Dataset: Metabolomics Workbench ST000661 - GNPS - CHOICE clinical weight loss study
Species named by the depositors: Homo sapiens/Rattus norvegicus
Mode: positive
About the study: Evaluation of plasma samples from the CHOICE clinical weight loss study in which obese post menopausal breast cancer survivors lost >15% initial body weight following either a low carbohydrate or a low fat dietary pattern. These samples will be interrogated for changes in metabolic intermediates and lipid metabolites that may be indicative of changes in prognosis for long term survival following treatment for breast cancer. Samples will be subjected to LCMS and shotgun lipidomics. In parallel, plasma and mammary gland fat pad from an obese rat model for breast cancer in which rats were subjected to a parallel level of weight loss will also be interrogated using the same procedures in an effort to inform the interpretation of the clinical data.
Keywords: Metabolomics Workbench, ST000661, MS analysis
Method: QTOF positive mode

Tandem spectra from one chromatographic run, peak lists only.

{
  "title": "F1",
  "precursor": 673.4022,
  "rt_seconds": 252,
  "ms2": [[195.0353, 999], [673.3974, 547], [116.9683, 75], [134.9839, 28]]
}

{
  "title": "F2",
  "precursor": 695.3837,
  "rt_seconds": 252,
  "ms2": [[501.3530, 999], [580.5424, 75], [579.5334, 74], [637.0117, 39], [635.3324, 39], [501.3848, 35], [148.0106, 28], [201.0445, 22], [195.0377, 22]]
}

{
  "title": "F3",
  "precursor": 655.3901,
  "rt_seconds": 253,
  "ms2": [[195.0361, 999], [638.3070, 591], [582.2473, 372], [655.3964, 300], [116.9692, 93], [461.3076, 72], [152.9901, 52], [551.2491, 47], [461.3879, 43], [581.2484, 32], [595.2872, 25], [526.1822, 23]]
}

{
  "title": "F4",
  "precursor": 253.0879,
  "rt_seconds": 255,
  "ms2": [[195.0354, 999], [116.9687, 820], [59.0640, 446], [134.9774, 78], [253.0887, 66], [114.9517, 31], [88.9385, 30], [152.9882, 25]]
}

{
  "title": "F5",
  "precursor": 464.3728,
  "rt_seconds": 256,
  "ms2": [[464.3705, 999], [446.3618, 576], [429.3351, 188], [428.3511, 118], [410.3421, 45], [179.0679, 41], [419.3505, 41], [383.3259, 35], [411.3240, 34], [140.0699, 33], [401.3429, 31], [400.3596, 24], [444.9470, 21], [403.3502, 19], [365.3202, 17], [200.1070, 16], [317.2157, 16], [191.1102, 16], [153.0550, 15], [373.2719, 15], [303.1959, 15], [289.1799, 15]]
}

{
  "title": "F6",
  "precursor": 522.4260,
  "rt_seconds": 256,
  "ms2": [[522.4282, 999], [464.3750, 322], [59.0630, 316], [446.3553, 93], [429.0922, 58], [463.3716, 50], [59.0794, 41], [481.2219, 41], [428.3620, 39], [290.2928, 32], [461.3773, 30], [206.1265, 27], [303.1915, 24], [504.4184, 21], [446.3712, 20], [195.0338, 13], [505.3836, 11], [487.3855, 10], [481.3131, 10], [464.4061, 10], [429.3450, 10]]
}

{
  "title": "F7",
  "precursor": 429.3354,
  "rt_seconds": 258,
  "ms2": [[371.0556, 999], [173.0958, 774], [429.3313, 656], [215.1441, 551], [235.0640, 499], [195.0376, 385], [165.0920, 382], [116.9685, 244], [167.0700, 194], [371.3138, 193], [324.9879, 135], [159.0830, 126], [233.1133, 115], [189.0901, 103], [189.1327, 103], [411.3584, 102], [193.0179, 70], [163.1132, 64], [67.0577, 62], [118.9786, 55], [161.0975, 48], [233.1542, 38]]
}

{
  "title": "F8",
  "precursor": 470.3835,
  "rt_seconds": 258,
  "ms2": [[435.3514, 999], [173.1171, 315], [470.3784, 191], [337.2709, 179], [409.3653, 51], [393.2475, 50]]
}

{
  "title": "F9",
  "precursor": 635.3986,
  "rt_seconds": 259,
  "ms2": [[195.0363, 999], [635.3935, 371], [575.2876, 182], [575.3192, 129], [116.9682, 86], [547.3601, 54], [293.0029, 52], [441.3285, 48], [441.3501, 48], [383.3176, 30], [195.0567, 27]]
}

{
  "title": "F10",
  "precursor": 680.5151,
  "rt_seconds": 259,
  "ms2": [[491.3742, 999], [486.3603, 874], [383.2419, 797], [217.0176, 376], [486.3802, 317], [468.3433, 206], [662.5056, 196], [622.4100, 127], [485.3559, 122], [663.2537, 98], [155.1059, 79], [663.4481, 66], [359.3190, 48], [109.1013, 40], [662.4656, 33], [620.3231, 32], [486.3208, 28], [485.3849, 28], [351.2773, 24]]
}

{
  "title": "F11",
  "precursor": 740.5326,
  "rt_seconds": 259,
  "ms2": [[740.5247, 999], [547.3987, 113], [599.4996, 92], [723.4457, 62], [551.4054, 43], [509.3885, 41], [687.4768, 36], [546.5007, 21], [541.3029, 21], [453.3961, 20], [184.0722, 19], [599.4678, 17], [133.0814, 11], [491.3796, 10]]
}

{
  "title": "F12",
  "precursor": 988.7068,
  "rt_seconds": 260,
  "ms2": [[988.7062, 999], [935.6624, 236], [643.4592, 206], [659.4518, 159], [953.6714, 144], [829.5413, 106], [293.2097, 88], [811.5381, 41], [853.5842, 32], [545.3856, 30], [641.4353, 29], [521.3438, 28], [660.4614, 22], [970.6980, 21], [837.5836, 20], [277.2169, 19], [917.6417, 19], [835.5709, 18], [367.2453, 16], [275.2024, 16], [837.6106, 14], [543.3724, 14]]
}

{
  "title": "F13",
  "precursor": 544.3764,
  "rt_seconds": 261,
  "ms2": [[544.3730, 999], [484.3492, 206], [271.1181, 201], [383.3183, 175], [439.2975, 79], [271.1552, 77], [383.3088, 55], [377.2838, 55], [355.2790, 53]]
}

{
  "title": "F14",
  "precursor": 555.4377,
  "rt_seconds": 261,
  "ms2": [[555.4330, 999], [59.0641, 366], [361.3269, 141], [195.0379, 91], [495.2425, 83], [495.3417, 55], [435.2283, 39], [361.3502, 35], [493.2968, 28], [134.9865, 22], [377.2728, 12], [372.1012, 12]]
}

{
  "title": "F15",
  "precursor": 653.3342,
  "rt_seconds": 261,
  "ms2": [[593.2808, 999], [653.3395, 548], [447.1665, 175], [314.9881, 80], [593.1069, 70], [480.0435, 45], [631.3704, 41], [391.1120, 32], [635.1501, 31], [459.2330, 29], [459.3524, 26], [135.0643, 24]]
}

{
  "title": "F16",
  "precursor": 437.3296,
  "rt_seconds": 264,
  "ms2": [[377.2713, 999], [395.2866, 176], [437.3323, 76], [59.0640, 37], [153.0582, 23], [378.2874, 22]]
}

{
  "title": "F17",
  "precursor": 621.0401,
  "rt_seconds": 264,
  "ms2": [[621.0339, 999], [427.0142, 963], [603.0321, 359], [232.9839, 187], [445.0145, 171], [324.9070, 162], [603.0031, 77], [427.0397, 74], [146.8728, 38], [603.0522, 33]]
}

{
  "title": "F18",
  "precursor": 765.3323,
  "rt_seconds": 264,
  "ms2": [[765.3331, 999], [427.0110, 812], [445.0179, 75], [324.9061, 57], [232.9806, 30], [427.8823, 18], [427.0413, 18]]
}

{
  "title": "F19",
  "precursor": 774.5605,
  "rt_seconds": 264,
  "ms2": [[774.5575, 999], [756.5529, 410], [184.0731, 175], [633.5016, 16], [495.3950, 13], [633.5153, 13], [185.0777, 11], [615.5095, 8]]
}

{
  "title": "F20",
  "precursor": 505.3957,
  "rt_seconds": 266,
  "ms2": [[505.3998, 999], [445.3318, 818], [59.0645, 353], [445.3765, 323], [503.7661, 275], [447.3106, 259], [163.0735, 157], [151.0768, 151], [463.3338, 66], [219.0945, 45]]
}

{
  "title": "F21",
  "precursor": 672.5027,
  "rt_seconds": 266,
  "ms2": [[529.3808, 999], [195.0365, 910], [493.3988, 723], [221.1570, 646], [133.0975, 626]]
}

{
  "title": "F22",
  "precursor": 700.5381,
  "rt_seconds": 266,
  "ms2": [[700.5346, 999], [665.4922, 402], [495.3952, 271], [659.2774, 243], [381.2245, 106], [659.3038, 104], [227.1303, 102], [399.2399, 81], [511.3957, 77], [615.4934, 67], [446.3311, 29], [107.0832, 14]]
}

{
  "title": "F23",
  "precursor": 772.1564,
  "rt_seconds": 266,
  "ms2": [[772.1543, 999], [197.0773, 627], [599.0316, 597], [661.0477, 572], [587.0319, 394], [135.0646, 295], [677.0722, 285], [737.0679, 265], [737.1233, 202], [661.0873, 167], [649.0527, 166], [755.1427, 128], [677.0961, 121], [665.0920, 120], [677.0363, 97], [720.2628, 75], [598.9728, 68], [525.0034, 64], [755.1000, 51], [661.0222, 48], [587.0583, 45], [661.0020, 36]]
}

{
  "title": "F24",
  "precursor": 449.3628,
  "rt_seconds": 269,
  "ms2": [[449.3612, 999], [431.3726, 522], [379.3595, 415], [407.3602, 186], [389.3430, 168], [371.3354, 137], [431.0218, 133], [149.0946, 130], [233.2306, 87], [389.3662, 84], [175.1091, 56], [346.9218, 53], [116.9630, 46], [59.0663, 44], [125.0592, 24], [178.1028, 19]]
}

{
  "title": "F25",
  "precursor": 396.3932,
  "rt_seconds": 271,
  "ms2": [[59.0635, 999], [396.3932, 252], [149.0241, 192], [338.3423, 131], [379.2126, 91], [201.0450, 51], [321.3230, 51], [249.0751, 38], [202.0439, 29], [101.0587, 26], [59.0913, 25], [58.8952, 25], [113.1308, 24]]
}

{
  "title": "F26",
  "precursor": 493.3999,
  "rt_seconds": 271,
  "ms2": [[493.3936, 999], [59.0630, 353], [59.0806, 135], [390.2533, 107], [433.3646, 85], [452.3907, 58], [433.3132, 56], [217.0292, 40], [387.3647, 27], [339.3431, 25]]
}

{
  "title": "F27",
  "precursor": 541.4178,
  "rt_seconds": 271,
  "ms2": [[59.0654, 999], [59.0716, 568], [481.3471, 512], [439.2841, 489], [522.9625, 178], [421.3360, 160]]
}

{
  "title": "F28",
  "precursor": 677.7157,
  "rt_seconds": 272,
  "ms2": [[339.3457, 999], [338.3401, 582], [340.3474, 502], [322.3177, 100], [321.3151, 63], [304.3092, 53], [323.3242, 50], [303.3063, 28], [338.2705, 27], [305.3136, 20]]
}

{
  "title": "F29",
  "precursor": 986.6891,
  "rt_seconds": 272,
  "ms2": [[986.6915, 999], [659.4492, 402], [951.6584, 254], [293.2099, 116], [641.4376, 38], [969.6690, 25], [933.6368, 22], [829.5327, 14], [933.6675, 14], [367.2440, 13], [275.2018, 11], [811.5470, 9], [935.6611, 9]]
}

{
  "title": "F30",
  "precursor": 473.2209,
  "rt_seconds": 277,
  "ms2": [[417.1597, 999], [473.2220, 410], [147.0209, 124], [361.0968, 100], [165.0311, 48], [305.0347, 46], [229.0026, 45], [147.1172, 38], [210.9919, 32], [361.1929, 24]]
}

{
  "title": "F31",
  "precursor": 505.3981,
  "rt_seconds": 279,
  "ms2": [[505.3962, 999], [59.0643, 163], [445.3687, 132], [417.3727, 99], [427.3619, 65], [447.3564, 45], [181.0480, 42], [399.3656, 30], [385.3517, 29], [464.3166, 22], [59.0779, 21], [193.1242, 17], [179.1034, 17], [277.2221, 17], [487.3930, 16], [165.0949, 15], [207.1400, 15], [403.3636, 15], [375.2930, 14], [221.1522, 14], [83.0922, 14], [445.3022, 13]]
}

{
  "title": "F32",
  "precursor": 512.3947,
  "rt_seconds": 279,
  "ms2": [[512.3916, 999], [435.3484, 249], [417.3269, 138], [449.3544, 120], [453.3631, 117], [375.3206, 110], [495.3668, 106], [477.3607, 104], [389.3449, 94], [421.3597, 86], [407.3698, 77], [379.3535, 76], [335.3299, 70], [407.3416, 66], [452.3204, 66], [433.3659, 57], [375.3300, 57], [421.3886, 45], [125.0620, 43], [147.1165, 40], [325.1827, 39], [391.3170, 36]]
}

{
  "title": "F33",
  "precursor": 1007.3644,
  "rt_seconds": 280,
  "ms2": [[1007.3574, 999], [895.2310, 445], [951.3009, 203], [951.2728, 85], [479.0851, 70], [618.9937, 39], [617.9965, 35], [895.2827, 28], [944.4345, 25], [947.2262, 19], [947.5245, 19], [293.2123, 14], [976.4116, 13]]
}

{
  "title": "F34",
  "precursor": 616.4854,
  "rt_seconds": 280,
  "ms2": [[616.4793, 999], [599.4521, 621], [327.2524, 408], [255.1994, 163], [455.2974, 157], [201.1130, 135], [557.1536, 128], [498.3847, 103], [129.0542, 99], [329.1643, 86], [557.3528, 71], [311.1490, 57], [437.2951, 42], [273.2141, 40], [111.0441, 35], [473.3095, 35], [598.5177, 29], [583.4364, 29], [473.3249, 26], [598.4884, 20], [583.4151, 19], [557.1841, 19]]
}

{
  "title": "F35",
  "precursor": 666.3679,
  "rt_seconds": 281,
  "ms2": [[621.3109, 999], [666.3682, 940], [509.1854, 117], [565.2470, 94], [433.1532, 32], [453.1234, 29], [223.0509, 24], [335.1779, 22]]
}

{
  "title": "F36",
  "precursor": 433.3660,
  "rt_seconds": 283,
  "ms2": [[433.3659, 999], [155.0709, 654], [377.0932, 260], [415.3583, 138], [195.0350, 105], [239.0880, 93], [321.0249, 81], [167.0644, 78], [147.0210, 73], [238.0862, 69], [125.0577, 67], [125.0655, 50], [113.0562, 40], [167.0763, 19]]
}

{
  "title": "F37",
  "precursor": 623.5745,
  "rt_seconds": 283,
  "ms2": [[511.1917, 999], [567.2547, 735], [510.1890, 542], [455.1290, 295], [454.1261, 225], [566.2503, 188], [223.0521, 183], [280.1183, 156], [224.0553, 150], [336.1808, 136], [337.1838, 119], [279.1146, 116], [435.1601, 102], [272.2090, 100], [281.1205, 89], [434.1570, 87], [335.1771, 86], [509.1849, 79], [225.0574, 71], [273.2122, 68], [271.2057, 67], [453.1221, 67]]
}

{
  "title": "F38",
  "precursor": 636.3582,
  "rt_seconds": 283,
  "ms2": [[511.1988, 999], [623.3177, 950], [223.0517, 811], [455.1317, 768], [224.0553, 625], [454.1228, 448], [435.1627, 435], [279.1135, 401], [397.0543, 375], [225.0601, 317], [453.1281, 315], [280.1196, 248], [434.1537, 246], [510.1881, 243], [216.1503, 237], [621.3043, 235], [511.1795, 235], [241.0649, 227], [565.2428, 192], [434.1663, 182], [297.1248, 174], [454.1379, 168]]
}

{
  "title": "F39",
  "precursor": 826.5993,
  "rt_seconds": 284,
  "ms2": [[826.5880, 999], [808.5776, 163], [641.5118, 120], [184.0730, 113], [685.5410, 31], [667.5209, 28], [790.5371, 13], [435.2677, 9], [808.5245, 8], [643.2972, 8], [706.2875, 8], [823.9670, 7], [773.6082, 6], [706.3102, 6], [808.4965, 6], [649.5011, 6], [205.0406, 6], [589.4796, 5], [766.3746, 5], [481.3394, 5]]
}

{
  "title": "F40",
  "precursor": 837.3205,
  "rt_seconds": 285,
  "ms2": [[643.2897, 999], [837.3225, 841], [217.0175, 261]]
}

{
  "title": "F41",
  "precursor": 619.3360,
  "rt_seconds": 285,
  "ms2": [[565.2433, 999], [509.2094, 948], [431.1441, 872], [337.1461, 771], [453.1341, 298]]
}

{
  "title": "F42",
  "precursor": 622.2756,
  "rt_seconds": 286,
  "ms2": [[510.1896, 999], [566.2518, 697], [509.1853, 414], [454.1269, 295], [223.0523, 208], [453.1230, 185], [279.1150, 171], [336.1815, 159], [565.2485, 148], [280.1184, 134], [272.2097, 118], [335.1778, 114], [224.0553, 110], [434.1577, 103], [271.2058, 93], [433.1552, 72], [397.0606, 57], [620.3409, 56], [398.0649, 53], [215.1431, 48], [216.1466, 39], [241.0624, 30]]
}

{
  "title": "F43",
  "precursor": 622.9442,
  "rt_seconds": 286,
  "ms2": [[510.1889, 999], [566.2484, 861], [454.1254, 357], [509.1854, 346], [223.0519, 265], [279.1147, 162], [453.1219, 158], [280.1176, 143], [336.1804, 140], [434.1577, 122], [224.0556, 122], [335.1768, 114], [272.2081, 105], [565.2453, 97], [433.1553, 93], [567.2542, 89], [271.2062, 88], [511.1918, 81], [398.0624, 68], [215.1424, 57], [216.1444, 53], [397.0613, 52]]
}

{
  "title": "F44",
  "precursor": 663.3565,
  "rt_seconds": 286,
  "ms2": [[622.3163, 999], [621.3116, 479], [509.1852, 412], [510.1908, 336], [566.2505, 259], [663.3564, 233], [565.2502, 225], [453.1241, 108], [335.1780, 84], [223.0502, 72], [336.1846, 69], [271.2048, 48], [280.1284, 41], [279.1114, 32], [454.1420, 21]]
}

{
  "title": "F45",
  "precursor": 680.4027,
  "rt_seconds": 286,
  "ms2": [[59.0644, 999], [621.3105, 822], [509.1852, 117], [565.2469, 97], [60.0653, 95], [60.0840, 83], [678.2273, 68], [622.3181, 53], [453.1226, 41], [678.1912, 37]]
}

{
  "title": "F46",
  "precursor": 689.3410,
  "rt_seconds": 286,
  "ms2": [[69.0477, 999], [621.3096, 468], [629.3237, 432], [509.1696, 340], [621.3294, 215], [377.0938, 167], [453.1175, 92]]
}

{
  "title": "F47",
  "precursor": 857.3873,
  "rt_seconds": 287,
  "ms2": [[237.0836, 999], [857.3873, 404], [195.0343, 180], [797.3052, 53]]
}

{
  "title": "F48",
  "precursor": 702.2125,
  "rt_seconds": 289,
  "ms2": [[702.2151, 999], [355.0699, 598], [371.1015, 572], [429.0907, 422], [445.1192, 416], [341.0177, 263], [281.0510, 182], [223.0625, 127], [667.1771, 127], [266.9976, 117], [297.0820, 101], [315.0926, 42], [207.0319, 41], [519.1403, 36], [651.1495, 26], [463.1292, 16], [147.0655, 16], [359.0348, 16], [73.0488, 15], [685.1894, 15], [503.1041, 14], [415.0363, 13]]
}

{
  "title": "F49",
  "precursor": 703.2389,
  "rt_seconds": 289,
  "ms2": [[356.0700, 999], [372.1026, 889], [355.0692, 867], [430.0902, 847], [371.1011, 801], [446.1198, 781], [668.1769, 422], [445.1193, 418], [342.0160, 414], [429.0901, 408], [341.0170, 386], [281.0521, 357], [643.2910, 334], [223.0647, 233], [266.9978, 231], [282.0520, 202], [224.0667, 159], [298.0786, 125], [267.9981, 122], [520.1350, 101], [297.0800, 93], [207.0311, 61]]
}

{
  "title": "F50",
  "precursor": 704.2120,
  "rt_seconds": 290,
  "ms2": [[704.2111, 999], [373.0994, 316], [447.1158, 281], [431.0853, 254], [371.1041, 237], [355.0707, 218], [357.0685, 208], [669.1750, 185], [445.1195, 143], [372.1023, 142], [429.0866, 112], [356.0708, 109], [343.0128, 106], [430.0927, 98], [644.2930, 97], [446.1212, 91], [281.0511, 91], [341.0173, 86], [223.0629, 85], [342.0210, 78], [297.0811, 70], [283.0477, 53]]
}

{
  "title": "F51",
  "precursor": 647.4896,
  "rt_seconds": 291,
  "ms2": [[647.4864, 999], [629.4745, 599], [293.2118, 190], [367.2488, 96], [621.3091, 83], [337.2721, 80], [629.5153, 62], [509.1877, 61], [611.4853, 37], [587.4672, 24], [565.2372, 18], [531.4073, 17], [223.0534, 17], [279.1171, 14]]
}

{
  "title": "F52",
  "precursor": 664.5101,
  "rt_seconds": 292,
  "ms2": [[629.4784, 999], [664.5141, 462], [337.2733, 350], [293.2116, 340], [367.2482, 310], [629.5198, 59], [547.4080, 45], [647.4999, 45], [184.0709, 41], [263.2406, 24]]
}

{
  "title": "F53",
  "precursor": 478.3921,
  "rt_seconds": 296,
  "ms2": [[478.3886, 999], [460.3796, 245], [418.3671, 241], [431.3499, 141], [324.3202, 138], [419.3509, 124], [461.3548, 76], [444.3769, 69], [443.3481, 51], [190.0914, 45], [195.0354, 43], [281.0464, 37], [177.0882, 32], [442.3779, 31], [401.3524, 29], [154.0834, 23], [371.1333, 21], [124.0765, 20], [307.3544, 19], [109.1027, 19], [167.0679, 19], [275.1676, 18]]
}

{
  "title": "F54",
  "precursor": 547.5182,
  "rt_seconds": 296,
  "ms2": [[547.5192, 999], [210.1858, 457], [487.3738, 181], [227.2107, 168], [465.3704, 62], [530.5048, 46], [530.4826, 41], [195.0349, 25], [445.3825, 21], [399.3578, 20], [529.3565, 17], [529.3793, 17], [427.3491, 15], [337.2702, 14], [529.5269, 11]]
}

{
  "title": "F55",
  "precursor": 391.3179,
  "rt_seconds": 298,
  "ms2": [[149.0233, 999], [195.0352, 354], [197.0408, 281], [391.3236, 273], [165.0906, 186], [167.0353, 181], [196.0411, 173], [116.9693, 162], [151.0756, 159], [125.0624, 151], [373.0598, 113], [71.0895, 88], [279.1642, 84], [237.1484, 82], [373.3119, 77], [191.1069, 70], [117.9715, 69], [321.2393, 67], [121.0345, 58], [179.1095, 57], [177.0893, 56], [293.2129, 55]]
}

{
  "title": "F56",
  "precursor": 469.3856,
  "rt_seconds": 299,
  "ms2": [[469.3877, 999], [451.3800, 173], [203.0275, 87], [445.3616, 29], [173.0759, 9], [147.0590, 8]]
}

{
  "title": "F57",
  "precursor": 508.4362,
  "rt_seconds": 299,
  "ms2": [[508.4353, 999], [463.3756, 160], [445.3671, 145], [177.0895, 41], [399.3581, 24], [139.0745, 21], [403.3614, 20], [417.3864, 17], [167.0701, 13], [445.3999, 13], [490.3876, 12], [506.8086, 9], [430.3658, 9], [417.3556, 9], [213.1297, 8], [147.1155, 7], [385.3394, 5], [370.2845, 5]]
}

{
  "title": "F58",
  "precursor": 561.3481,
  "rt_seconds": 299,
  "ms2": [[561.3457, 999], [543.3384, 201], [501.3235, 169], [483.3132, 145], [363.2583, 112], [445.3701, 104], [559.5677, 47], [439.3331, 22], [543.3807, 21], [517.3536, 17], [519.3201, 16], [253.0279, 15], [98.9758, 13], [193.0862, 13], [427.3534, 13], [205.0152, 12], [235.0258, 12], [233.0521, 9], [195.0340, 8], [501.3586, 7], [429.3408, 6], [499.3569, 5]]
}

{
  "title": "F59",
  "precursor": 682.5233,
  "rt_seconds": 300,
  "ms2": [[622.3140, 999], [682.5273, 918], [493.3849, 354], [510.1867, 207], [383.2434, 204], [566.2492, 145], [509.1857, 127], [409.2563, 114], [621.3047, 85], [454.1316, 81], [467.3755, 70], [335.1759, 69], [565.2600, 44], [336.1896, 43], [279.1122, 42], [155.1060, 33], [272.2089, 27], [665.4858, 24], [271.2113, 20]]
}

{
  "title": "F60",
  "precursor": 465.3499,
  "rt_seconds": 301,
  "ms2": [[447.3745, 999], [429.3620, 220], [405.3585, 151], [419.3762, 150], [401.3681, 143], [177.0913, 142], [178.0941, 85], [432.3548, 84], [179.0986, 82], [140.0782, 79], [447.3354, 52], [405.3791, 44], [348.2635, 41], [437.3997, 39], [180.0750, 38], [165.0523, 37], [447.4197, 37], [448.3434, 33], [138.0646, 33], [432.0896, 33], [399.3604, 31], [181.0826, 31]]
}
